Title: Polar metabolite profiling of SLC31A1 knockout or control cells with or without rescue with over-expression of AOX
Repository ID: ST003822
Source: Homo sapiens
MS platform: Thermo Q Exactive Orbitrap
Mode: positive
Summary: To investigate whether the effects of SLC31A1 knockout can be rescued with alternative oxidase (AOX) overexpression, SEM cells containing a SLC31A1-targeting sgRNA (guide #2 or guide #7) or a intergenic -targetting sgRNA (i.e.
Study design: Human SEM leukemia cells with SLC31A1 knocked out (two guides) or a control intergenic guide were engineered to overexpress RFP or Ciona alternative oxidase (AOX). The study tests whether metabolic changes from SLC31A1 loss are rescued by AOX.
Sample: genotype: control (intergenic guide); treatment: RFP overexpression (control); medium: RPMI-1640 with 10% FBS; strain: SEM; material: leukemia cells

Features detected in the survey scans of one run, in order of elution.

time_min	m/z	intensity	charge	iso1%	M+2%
19.34	398.871	2.4e4	-	-	-
19.37	358.879	2.3e4	-	-	-
19.37	306.902	2.1e4	-	-	-
19.42	534.761	2.1e4	-	-	-
19.45	176.092	3.2e4	-	-	-
19.45	414.846	2.3e4	-	-	-
19.45	202.108	2.1e4	-	-	-
19.47	388.850	2.2e4	-	-	-
19.50	242.910	3.5e4	-	-	-
19.50	226.905	2.4e4	-	-	-
19.53	173.081	2.2e4	-	-	-
19.53	180.160	2.1e4	-	-	-
19.55	172.133	8.2e4	-	-	-
19.58	338.852	2.7e4	-	-	-
19.60	308.882	3.6e4	-	-	-
19.60	316.870	2.1e4	-	-	-
19.63	374.853	2.9e4	-	-	-
19.66	202.918	4.1e4	-	-	-
19.66	220.897	2.2e4	-	-	-
19.68	382.843	2.7e4	-	-	-
19.71	226.180	1.1e5	-	-	-
19.71	165.068	2.5e4	-	-	-
19.71	356.890	2.2e4	-	-	-
19.73	214.091	2.6e4	-	-	-
19.76	367.093	2.1e4	-	-	-
19.79	312.900	6.1e4	-	-	-
19.79	194.085	2.8e4	-	-	-
19.79	202.934	2.7e4	-	-	-
19.79	240.142	2.3e4	-	-	-
19.81	218.949	9.1e4	-	-	-
19.81	460.821	3.5e4	-	-	-
19.81	322.878	3.0e4	-	-	-
19.81	284.920	2.8e4	-	-	-
19.81	202.922	2.7e4	-	-	-
19.84	161.050	2.9e5	-	-	-
19.84	182.078	1.0e5	1	19	-
19.84	119.040	7.6e4	-	-	-
19.84	180.045	7.2e4	-	-	-
19.84	440.874	2.5e4	-	-	-
19.84	462.856	2.1e4	-	-	-
19.86	123.040	1.3e5	1	14	17
19.86	378.872	7.8e4	-	-	-
19.86	213.099	4.0e4	-	-	-
19.86	528.829	2.4e4	-	-	-
19.86	120.972	2.3e4	-	-	-
19.86	416.830	2.2e4	-	-	-
19.86	300.923	2.2e4	-	-	-
19.86	142.086	2.1e4	-	-	-
19.89	142.948	2.9e4	-	-	-
19.89	566.783	2.1e4	-	-	-
19.92	141.051	3.1e4	-	-	-
19.92	280.983	2.7e4	-	-	-
19.92	454.814	2.6e4	-	-	-
19.92	331.944	2.2e4	-	-	-
19.94	221.017	7.7e4	-	-	-
19.94	273.960	6.5e4	-	-	-
19.94	226.937	4.9e4	-	-	-
19.94	257.038	4.3e4	-	-	-
19.94	400.855	4.0e4	-	-	-
19.94	360.864	3.4e4	-	-	-
19.94	394.846	2.8e4	-	-	-
19.94	122.006	2.7e4	-	-	-
19.94	179.990	2.3e4	-	-	-
19.97	143.040	2.7e5	-	-	-
19.97	374.902	2.1e5	-	-	-
19.97	296.925	1.8e5	-	-	-
19.97	239.139	1.7e5	-	-	-
19.97	179.061	1.4e5	-	-	-
19.97	163.133	9.2e4	-	-	-
19.97	198.001	7.9e4	-	-	-
19.97	137.050	7.8e4	-	-	-
19.97	274.994	7.3e4	-	-	-
19.97	393.946	7.1e4	-	-	-
19.97	438.839	6.7e4	-	-	-
19.97	239.027	6.6e4	-	-	-
19.97	390.876	6.4e4	-	-	-
19.97	139.018	5.7e4	-	-	-
19.97	375.936	5.1e4	-	-	-
19.97	190.107	4.5e4	-	-	-
19.97	293.005	4.4e4	-	-	-
19.97	418.892	4.0e4	-	-	-
19.97	340.915	3.6e4	-	-	-
19.97	444.846	2.5e4	-	-	-
28.67	1060.641	2.2e4	-	-	-
